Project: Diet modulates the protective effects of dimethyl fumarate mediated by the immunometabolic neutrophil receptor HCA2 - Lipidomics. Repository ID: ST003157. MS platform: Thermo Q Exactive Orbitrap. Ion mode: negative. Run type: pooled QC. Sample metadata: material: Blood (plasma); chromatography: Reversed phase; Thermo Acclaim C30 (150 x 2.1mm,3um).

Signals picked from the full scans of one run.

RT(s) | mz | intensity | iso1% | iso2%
728 | 772.6363 | 3.4e4 | - | -
728 | 547.9601 | 3.4e4 | - | -
728 | 818.6390 | 2.9e4 | - | -
730 | 792.5609 | 2.3e5 | 55 | -
730 | 588.9012 | 1.6e5 | - | -
730 | 860.5480 | 4.8e4 | 66 | -
730 | 928.5371 | 3.2e4 | 58 | -
732 | 768.5609 | 1.6e5 | 49 | -
732 | 520.9129 | 1.5e5 | - | -
732 | 700.5342 | 1.3e5 | 44 | -
732 | 957.5785 | 1.0e5 | 53 | -
732 | 602.9171 | 6.9e4 | - | -
732 | 1025.5682 | 5.5e4 | 51 | -
732 | 1093.5548 | 4.2e4 | 57 | -
732 | 768.5226 | 4.2e4 | - | -
732 | 738.8939 | 3.5e4 | - | -
732 | 836.5480 | 3.2e4 | - | -
732 | 1161.5435 | 3.2e4 | 63 | -
735 | 578.8725 | 5.2e4 | - | -
736 | 844.5548 | 1.6e5 | 52 | -
736 | 656.8894 | 1.1e5 | - | -
736 | 912.5426 | 9.2e4 | 55 | -
736 | 980.5304 | 7.7e4 | 54 | -
736 | 452.9252 | 5.7e4 | - | -
736 | 1048.5180 | 5.3e4 | 63 | -
736 | 1116.5050 | 3.6e4 | 65 | -
736 | 598.8565 | 3.2e4 | - | -
738 | 834.5719 | 3.0e5 | 53 | -
738 | 854.5588 | 7.8e4 | 52 | -
738 | 724.8776 | 7.4e4 | - | -
738 | 646.8611 | 4.8e4 | - | -
738 | 670.9050 | 4.8e4 | - | -
738 | 510.8842 | 4.3e4 | - | -
738 | 922.5465 | 4.1e4 | - | -
738 | 970.5517 | 4.0e4 | - | -
738 | 792.8662 | 3.6e4 | - | -
738 | 714.8488 | 3.4e4 | - | -
740 | 866.6336 | 1.1e5 | 56 | -
740 | 990.5330 | 4.1e4 | - | -
740 | 876.5961 | 3.3e4 | - | -
742 | 902.5617 | 6.2e4 | 59 | -
742 | 677.5198 | 5.6e4 | - | -
742 | 726.5493 | 5.4e4 | 45 | -
742 | 1158.4736 | 3.7e4 | - | -
742 | 1074.5185 | 3.1e4 | - | -
742 | 1455.8854 | 2.9e4 | - | -
744 | 886.5240 | 2.0e5 | 45 | -
744 | 1617.3685 | 9.3e4 | - | -
744 | 1022.5004 | 8.9e4 | 54 | -
744 | 814.6017 | 8.1e4 | 48 | -
744 | 898.9239 | 8.0e4 | 80 | -
744 | 1522.9055 | 6.8e4 | 92 | -
744 | 1090.4848 | 5.4e4 | 59 | -
744 | 1320.5262 | 4.7e4 | - | -
744 | 1000.9057 | 4.6e4 | 73 | -
744 | 1038.5402 | 4.6e4 | - | -
744 | 1820.8346 | 4.5e4 | 91 | -
744 | 1006.5293 | 4.0e4 | 53 | -
744 | 1034.9002 | 3.4e4 | 86 | -
744 | 808.5080 | 3.4e4 | - | -
744 | 1058.5216 | 3.1e4 | - | -
744 | 1698.8752 | 3.0e4 | - | -
744 | 1533.8011 | 2.9e4 | - | -
746 | 980.5865 | 3.1e5 | 51 | -
746 | 1684.8570 | 2.8e5 | 90 | 49
746 | 1481.3935 | 1.9e5 | 59 | -
746 | 954.5115 | 1.8e5 | 41 | -
746 | 1549.3821 | 1.5e5 | 59 | -
746 | 1514.8858 | 1.1e5 | 142 | -
746 | 1752.8449 | 1.1e5 | 99 | 53
746 | 870.5524 | 9.8e4 | 47 | -
746 | 976.5924 | 9.3e4 | 70 | -
746 | 1562.8976 | 9.1e4 | 79 | 40
746 | 1582.8750 | 7.7e4 | 146 | -
746 | 932.9176 | 7.2e4 | 103 | -
746 | 2281.4968 | 6.7e4 | 60 | -
746 | 378.1546 | 6.6e4 | - | -
746 | 966.9125 | 6.6e4 | 91 | -
746 | 1630.8833 | 6.4e4 | 78 | -
746 | 1651.3626 | 6.4e4 | 107 | -
746 | 1222.5653 | 5.9e4 | 61 | -
746 | 938.5395 | 5.7e4 | 47 | -
746 | 1534.8070 | 5.7e4 | - | -
746 | 1606.8380 | 5.4e4 | 87 | 78
746 | 1112.5668 | 5.1e4 | 56 | -
746 | 1674.8284 | 4.8e4 | 89 | 67
746 | 1538.8532 | 4.2e4 | 111 | 86
746 | 370.2254 | 4.1e4 | - | -
746 | 1126.5126 | 3.8e4 | - | -
746 | 370.4761 | 3.7e4 | - | -
746 | 870.6714 | 3.7e4 | - | -
746 | 1590.8880 | 3.3e4 | - | -
746 | 1719.8574 | 3.2e4 | - | -
749 | 950.6150 | 3.2e5 | 66 | 18
749 | 784.5896 | 2.6e5 | 47 | 11
749 | 1018.6033 | 2.2e5 | 56 | 15
749 | 1048.5752 | 1.9e5 | 66 | -
749 | 908.6046 | 1.7e5 | 50 | 18
749 | 1086.5915 | 1.5e5 | 55 | 28
749 | 822.6065 | 1.4e5 | 51 | -
